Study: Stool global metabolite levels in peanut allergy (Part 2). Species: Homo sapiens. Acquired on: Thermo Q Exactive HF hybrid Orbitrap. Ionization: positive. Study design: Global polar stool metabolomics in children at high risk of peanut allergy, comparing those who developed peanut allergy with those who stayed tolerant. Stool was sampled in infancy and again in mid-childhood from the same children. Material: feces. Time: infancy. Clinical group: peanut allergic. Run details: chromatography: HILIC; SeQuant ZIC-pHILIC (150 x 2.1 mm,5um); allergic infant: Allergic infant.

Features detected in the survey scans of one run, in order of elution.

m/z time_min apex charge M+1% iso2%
415.1805 8.17 5.3e5 1 18 -
300.3425 8.17 5.3e5 - - -
148.0610 8.17 4.5e5 - - -
118.0634 8.17 3.5e5 - - -
150.0398 8.17 2.7e5 - - -
213.0879 8.17 2.7e5 - - -
376.1521 8.17 2.3e5 - - -
199.0786 8.17 2.3e5 - - -
102.0556 8.20 8.9e5 - - -
289.1380 8.20 8.9e5 1 14 -
150.0908 8.20 7.5e5 - - -
358.1325 8.20 7.2e5 1 19 -
367.1691 8.20 6.7e5 - - -
139.0507 8.20 6.0e5 - - -
234.0864 8.20 6.0e5 - - -
367.1731 8.20 5.6e5 - - -
441.1855 8.20 5.2e5 - - -
415.1849 8.20 5.1e5 1 18 -
314.1250 8.20 4.8e5 - - -
148.0432 8.20 4.0e5 - - -
292.1406 8.20 4.0e5 1 13 -
208.0647 8.20 3.5e5 - - -
161.0551 8.20 3.4e5 - - -
213.0864 8.20 3.2e5 - - -
205.0438 8.20 3.0e5 - - -
253.1136 8.20 3.0e5 - - -
199.0803 8.20 3.0e5 - - -
159.0922 8.20 2.7e5 - - -
346.1955 8.20 2.5e5 - - -
150.4951 8.20 2.0e5 - - -
203.1387 8.20 2.0e5 - - -
243.1330 8.20 1.9e5 - - -
448.1503 8.20 1.7e5 - - -
189.1237 8.20 1.7e5 - - -
115.0871 8.20 1.6e5 - - -
385.1718 8.20 1.5e5 - - -
163.1334 8.20 1.5e5 - - -
181.0501 8.23 9.5e5 - - -
394.1801 8.23 8.7e5 1 15 -
234.0883 8.23 7.1e5 - - -
188.1115 8.23 4.5e5 - - -
138.0491 8.23 3.8e5 - - -
441.1893 8.23 3.5e5 - - -
114.0918 8.23 3.5e5 - - -
231.1701 8.23 3.5e5 - - -
114.0553 8.23 3.1e5 - - -
190.0976 8.23 3.0e5 - - -
183.0743 8.23 2.5e5 - - -
218.1126 8.23 2.4e5 - - -
376.1500 8.23 2.2e5 - - -
303.1567 8.23 2.0e5 - - -
118.0654 8.23 2.0e5 - - -
149.6245 8.23 1.8e5 - - -
214.1075 8.23 1.8e5 - - -
346.1993 8.23 1.7e5 - - -
88.0615 8.23 1.5e5 - - -
319.1494 8.23 1.4e5 - - -
394.1842 8.25 5.9e5 1 21 -
147.0769 8.25 5.7e5 - - -
226.0180 8.25 5.2e5 - - -
226.0158 8.25 4.1e5 - - -
218.1144 8.25 3.3e5 - - -
310.1514 8.25 2.5e5 - - -
269.1118 8.25 2.5e5 - - -
114.0557 8.25 2.5e5 - - -
284.1617 8.25 2.5e5 - - -
162.0895 8.25 2.4e5 - - -
170.0817 8.25 2.4e5 - - -
144.0815 8.25 2.4e5 - - -
117.0553 8.25 2.2e5 - - -
87.0270 8.25 2.1e5 - - -
149.9929 8.25 1.8e5 - - -
242.1590 8.25 1.8e5 - - -
109.0639 8.25 1.7e5 - - -
129.0661 8.25 1.6e5 - - -
416.1840 8.25 1.5e5 - - -
416.1211 8.25 1.5e5 - - -
314.1217 8.28 5.6e5 - - -
249.0594 8.28 5.4e5 - - -
155.0692 8.28 5.2e5 - - -
159.0922 8.28 3.8e5 - - -
148.0431 8.28 3.8e5 - - -
196.0613 8.28 3.4e5 - - -
161.1292 8.28 3.3e5 - - -
150.1250 8.28 2.5e5 - - -
190.0983 8.28 2.5e5 - - -
118.0659 8.28 2.3e5 - - -
284.1590 8.28 2.3e5 - - -
150.4961 8.28 2.2e5 - - -
206.0951 8.28 2.1e5 - - -
187.0722 8.28 1.8e5 - - -
302.1333 8.28 1.7e5 - - -
152.1284 8.28 1.5e5 - - -
289.0543 8.31 5.9e5 1 21 -
249.0618 8.31 5.7e5 - - -
172.0723 8.31 5.6e5 - - -
151.0558 8.31 5.1e5 - - -
289.0516 8.31 4.7e5 1 25 -
146.0604 8.31 4.4e5 - - -
89.0796 8.31 4.3e5 - - -
104.0712 8.31 3.4e5 - - -
169.0978 8.31 3.2e5 - - -
258.1071 8.31 2.9e5 - - -
149.6229 8.31 2.8e5 - - -
231.1714 8.31 2.5e5 - - -
135.1022 8.31 2.2e5 - - -
365.1468 8.31 2.0e5 - - -
229.1173 8.31 1.9e5 - - -
239.1003 8.31 1.8e5 - - -
365.1808 8.31 1.8e5 - - -
112.0876 8.31 1.7e5 - - -
426.0412 8.31 1.7e5 - - -
70.0659 8.31 1.7e5 - - -
202.1078 8.31 1.7e5 - - -
159.0770 8.31 1.6e5 - - -
303.1532 8.31 1.6e5 - - -
149.9916 8.31 1.5e5 - - -
144.1022 8.31 1.5e5 - - -
187.0374 8.33 4.3e5 - - -
226.0698 8.33 3.5e5 - - -
226.0720 8.33 3.1e5 - - -
90.0557 8.33 2.5e5 - - -
229.1196 8.33 2.3e5 - - -
300.3376 8.33 2.1e5 - - -
294.1564 8.33 1.8e5 - - -
175.0796 8.33 1.8e5 - - -
237.1154 8.33 1.7e5 - - -
236.1828 8.33 1.7e5 - - -
171.1498 8.33 1.6e5 - - -
144.6180 8.33 1.6e5 - - -
359.2383 8.33 1.5e5 - - -
310.1487 8.33 1.5e5 - - -
203.1398 8.36 8.5e5 1 12 -
146.0817 8.36 3.4e5 - - -
196.0726 8.36 2.7e5 - - -
224.0915 8.36 2.2e5 - - -
144.0813 8.36 2.1e5 - - -
287.0797 8.36 1.9e5 - - -
420.1907 8.36 1.9e5 - - -
255.1443 8.36 1.7e5 - - -
144.1026 8.36 1.6e5 - - -
189.0876 8.36 1.5e5 - - -
168.0660 8.39 8.0e5 - - -
237.0884 8.39 5.2e5 1 26 -
213.1237 8.39 4.0e5 - - -
237.0862 8.39 3.9e5 - - -
278.1221 8.39 2.7e5 - - -
248.1143 8.39 2.6e5 - - -
144.9829 8.39 2.6e5 - - -
144.6185 8.39 2.4e5 - - -
547.2155 8.39 1.9e5 - - -
219.1351 8.39 1.9e5 - - -
262.0847 8.39 1.9e5 - - -
255.1464 8.39 1.5e5 - - -
367.1964 8.39 1.4e5 - - -
415.1907 8.41 5.1e5 - - -
146.0607 8.41 3.8e5 - - -
139.0183 8.41 2.5e5 - - -
219.1336 8.41 2.1e5 - - -
258.1099 8.41 2.0e5 - - -
237.1175 8.41 1.8e5 - - -
168.0871 8.41 1.8e5 - - -
416.2847 8.41 1.5e5 - - -
225.0985 8.41 1.5e5 - - -
218.1208 8.43 4.7e5 - - -
72.0816 8.43 4.3e5 - - -
238.0814 8.43 4.2e5 - - -
398.1684 8.43 4.0e5 - - -
174.0766 8.43 3.4e5 - - -
248.1117 8.43 2.1e5 - - -
111.0560 8.43 1.8e5 - - -
129.1028 8.47 8.4e5 - - -
244.0921 8.47 7.5e5 - - -
227.1141 8.47 7.1e5 - - -
217.1024 8.47 5.0e5 - - -
100.0513 8.47 5.0e5 - - -
392.1685 8.47 4.8e5 - - -
238.0789 8.47 2.9e5 - - -
218.1397 8.47 2.1e5 - - -
120.0658 8.47 1.8e5 - - -
359.2423 8.47 1.8e5 - - -
324.1282 8.47 1.6e5 - - -
180.1244 8.47 1.6e5 - - -
102.0558 8.47 1.5e5 - - -
112.0878 8.47 1.4e5 - - -
173.0427 8.49 7.2e5 - - -
198.0227 8.49 6.8e5 - - -
253.0923 8.49 6.6e5 1 11 -
420.1457 8.49 4.6e5 1 28 -
415.1948 8.49 3.9e5 1 25 -
398.1639 8.49 3.8e5 1 26 -
168.0873 8.49 3.2e5 - - -
218.1382 8.49 1.7e5 - - -
194.0483 8.49 1.5e5 - - -
143.0709 8.52 7.7e5 - - -
392.1645 8.52 4.4e5 - - -
207.0806 8.52 3.4e5 - - -
220.1187 8.52 1.8e5 - - -
253.0941 8.54 1.0e6 1 8 -
186.0767 8.54 8.0e5 - - -
